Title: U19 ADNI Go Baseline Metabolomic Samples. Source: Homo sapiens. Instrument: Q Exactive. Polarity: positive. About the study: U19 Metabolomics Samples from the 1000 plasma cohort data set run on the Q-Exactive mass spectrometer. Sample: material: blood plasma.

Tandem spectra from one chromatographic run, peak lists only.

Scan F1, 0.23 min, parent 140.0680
Mass	int
82.9453	100.0
80.9483	97.3
140.0680	43.0
74.0970	22.8
95.0607	4.3

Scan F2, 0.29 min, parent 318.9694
Mass	int
203.0523	100.0
80.9483	79.1
82.9454	21.8
138.9063	15.6
140.9033	7.7
204.0556	5.7
135.0028	5.1
191.0401	3.6

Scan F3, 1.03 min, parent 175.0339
Mass	int
125.0025	100.0
128.9507	67.3
106.9921	55.1
158.0027	42.0
135.9452	25.4
97.0079	24.3
146.9610	21.7
175.0340	21.2
153.9557	16.3
88.9688	12.7

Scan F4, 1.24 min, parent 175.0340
Mass	int
125.0025	100.0
106.9921	72.9
128.9507	69.1
158.0026	38.2
175.0341	28.4
135.9452	26.4
146.9612	24.1
97.0079	21.8
153.9557	12.0
88.9688	12.0

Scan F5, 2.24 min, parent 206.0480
Mass	int
84.9602	100.0
143.9967	33.1
125.9861	20.1
116.0528	11.5
102.9705	11.0
184.9693	10.2
120.9810	4.4
200.9422	4.1
99.0443	4.0
175.0421	4.0

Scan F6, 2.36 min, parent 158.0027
Mass	int
125.0025	100.0
106.9922	77.5
113.9638	52.3
128.9507	50.4
97.0080	42.0
55.9351	28.2
135.9452	26.7
131.9742	20.7
90.9770	16.6
146.9612	15.4

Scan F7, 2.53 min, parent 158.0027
Mass	int
125.0025	100.0
106.9922	84.6
113.9638	43.8
97.0079	43.7
128.9507	42.2
55.9351	25.9
135.9452	25.1
131.9741	20.7
90.9771	18.9
78.9976	14.2

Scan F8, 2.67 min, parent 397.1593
Mass	int
397.1597	100.0
80.9483	15.9
250.0847	5.3
270.8385	5.0
196.1308	4.9
207.1179	4.9
70.9078	4.6
79.0652	4.2
69.9575	4.1
52.9265	4.1

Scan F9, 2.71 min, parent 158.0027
Mass	int
125.0025	100.0
106.9921	76.4
128.9507	42.3
97.0079	39.8
113.9638	39.6
55.9351	29.8
90.9770	21.3
131.9742	18.1
135.9452	17.4
146.9611	16.4

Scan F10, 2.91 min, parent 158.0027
Mass	int
125.0025	100.0
106.9921	91.1
97.0079	49.4
113.9638	46.3
128.9507	39.2
90.9770	33.8
55.9351	25.3
131.9741	21.9
135.9452	15.1
78.9975	13.9

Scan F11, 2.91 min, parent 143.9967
Mass	int
84.9602	100.0
100.1124	91.0
114.1153	35.0
121.9662	22.0
102.9706	20.3
120.0237	19.3
72.0814	14.4
122.0193	8.0
120.9808	7.8
97.0080	5.7

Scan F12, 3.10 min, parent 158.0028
Mass	int
125.0025	100.0
106.9922	76.9
97.0079	50.0
113.9639	36.8
90.9770	33.6
128.9507	31.4
55.9352	19.7
131.9741	16.5
135.9452	14.4
78.9975	14.4

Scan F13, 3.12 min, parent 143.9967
Mass	int
100.1124	100.0
84.9602	67.8
114.1153	37.8
121.9662	26.2
120.0237	18.5
102.9706	16.7
72.0814	16.4
103.9558	8.2
122.0193	8.1
120.9807	5.1

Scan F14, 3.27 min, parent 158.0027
Mass	int
125.0025	100.0
106.9921	93.4
90.9770	55.1
97.0079	45.8
113.9638	36.8
128.9507	34.7
55.9351	22.4
131.9740	16.8
72.0814	15.5
78.9975	15.3

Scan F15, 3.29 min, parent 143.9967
Mass	int
100.1124	100.0
84.9601	77.9
114.1153	39.1
121.9662	27.1
120.0236	18.8
102.9705	14.0
72.0814	13.5
103.9558	7.3
120.9808	6.7
122.0193	6.0

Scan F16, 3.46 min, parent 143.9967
Mass	int
100.1124	100.0
84.9602	72.0
121.9662	35.7
114.1153	34.2
72.0814	16.9
102.9705	14.8
120.0237	12.4
103.9559	9.5
122.0192	7.2
120.9808	6.1

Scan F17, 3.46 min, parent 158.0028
Mass	int
125.0025	100.0
106.9922	92.7
90.9771	65.3
97.0079	46.0
113.9638	30.5
128.9507	27.9
55.9351	18.5
78.9976	16.7
72.0813	16.3
135.9453	16.0

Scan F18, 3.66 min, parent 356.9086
Mass	int
90.9770	100.0
220.9343	64.8
288.9218	18.7
80.9483	11.5
164.9204	5.9
222.8785	5.6
217.7968	5.6
178.9447	5.1
187.1804	5.0
182.1290	4.8

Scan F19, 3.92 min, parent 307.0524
Mass	int
307.0524	100.0
90.9771	22.0
263.0628	17.4
80.9485	9.2
288.0185	4.4
126.9221	3.9
289.1783	3.9
277.1133	3.5
168.0488	3.3
206.8709	3.3

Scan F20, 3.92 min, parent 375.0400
Mass	int
307.0522	100.0
90.9771	25.5
308.0562	19.3
80.9484	14.4
244.7865	7.5
263.0626	7.4
258.8939	7.3
193.8566	6.9
159.8011	6.6
152.9996	6.2

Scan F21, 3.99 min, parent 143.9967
Mass	int
100.1124	100.0
84.9602	54.6
121.9662	52.8
114.1153	24.4
72.0814	14.2
103.9558	13.7
102.9705	12.9
120.0237	9.4
62.9297	8.9
58.0659	6.0

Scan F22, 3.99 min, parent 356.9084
Mass	int
90.9770	100.0
220.9342	87.8
288.9218	30.8
80.9484	7.2
91.8853	6.2
164.9203	5.0
261.9127	4.9
155.8581	4.8
74.0892	4.6
134.1618	4.6

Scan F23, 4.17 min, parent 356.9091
Mass	int
90.9771	100.0
220.9345	64.3
288.9212	21.6
80.9484	10.2
96.9223	5.4
77.9844	4.2
146.8208	4.1
328.8939	3.9
181.8241	3.5
157.0366	3.4

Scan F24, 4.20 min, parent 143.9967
Mass	int
100.1124	100.0
121.9662	74.0
84.9602	42.4
103.9558	22.0
114.1153	18.5
72.0814	17.0
79.0184	13.5
62.9297	10.9
102.9705	8.3
88.0236	7.0

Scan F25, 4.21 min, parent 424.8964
Mass	int
90.9771	100.0
220.9341	74.9
288.9217	25.1
80.9484	16.7
96.9221	8.4
82.9455	5.8
336.6903	5.8
298.8597	5.7
272.3171	5.6
218.2655	5.2

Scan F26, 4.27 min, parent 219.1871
Mass	int
219.1870	100.0
90.9771	43.2
82.9454	23.3
177.0905	1.5

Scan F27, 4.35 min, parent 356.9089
Mass	int
90.9771	100.0
220.9343	48.9
288.9209	22.2
80.9484	10.0
286.9752	3.4
97.8666	3.0
96.9221	3.0

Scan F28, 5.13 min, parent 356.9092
Mass	int
90.9771	100.0
220.9342	53.6
288.9216	16.7
80.9484	16.4
96.9221	6.1
82.9454	5.6
123.8767	3.8
125.0940	3.7
117.1451	3.6
168.9186	3.6

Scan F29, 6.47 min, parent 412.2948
Mass	int
376.3178	100.0
90.9770	57.6
377.3214	24.2
80.9483	20.2
82.9455	10.8
158.9641	8.2
412.2955	7.2
140.0681	7.1
216.9231	6.3
64.9781	4.2

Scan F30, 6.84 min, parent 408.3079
Mass	int
81.0190	100.0
250.1773	92.0
94.0267	25.8
266.1724	24.9
221.1749	22.0
178.1203	17.9
90.9770	17.2
150.0888	15.7
206.1515	14.2
164.1044	11.5

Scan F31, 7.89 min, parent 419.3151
Mass	int
149.0232	100.0
71.0861	61.4
85.1017	38.8
57.0706	31.6
150.0265	8.8
72.0895	4.3

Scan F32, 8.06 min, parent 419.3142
Mass	int
149.0232	100.0
71.0861	57.6
57.0706	37.0
85.1017	35.2
72.0895	4.6
150.0265	4.3
86.1049	4.1
325.8350	3.6
201.2069	3.4
361.9854	3.4

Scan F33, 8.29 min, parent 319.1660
Mass	int
319.1662	100.0
184.8888	20.1
90.9771	3.0
252.8761	2.7
213.1135	1.6
278.1395	1.1

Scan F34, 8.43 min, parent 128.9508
Mass	int
87.0045	100.0
113.9638	71.1
96.0097	12.9
77.9993	6.9
86.0068	5.3
111.9686	4.8
112.9669	3.9
88.9530	3.4

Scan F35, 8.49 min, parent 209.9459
Mass	int
146.0297	100.0
84.9602	88.0
64.0165	49.0
143.9968	23.1
88.9531	21.0
151.0387	20.7
85.9636	20.2
145.0004	19.1
86.9644	16.0
147.9894	15.6

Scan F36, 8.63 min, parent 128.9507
Mass	int
87.0045	100.0
113.9638	66.9
96.0097	12.5
77.9993	7.4
86.0069	5.8
111.9685	4.7
97.0079	3.5
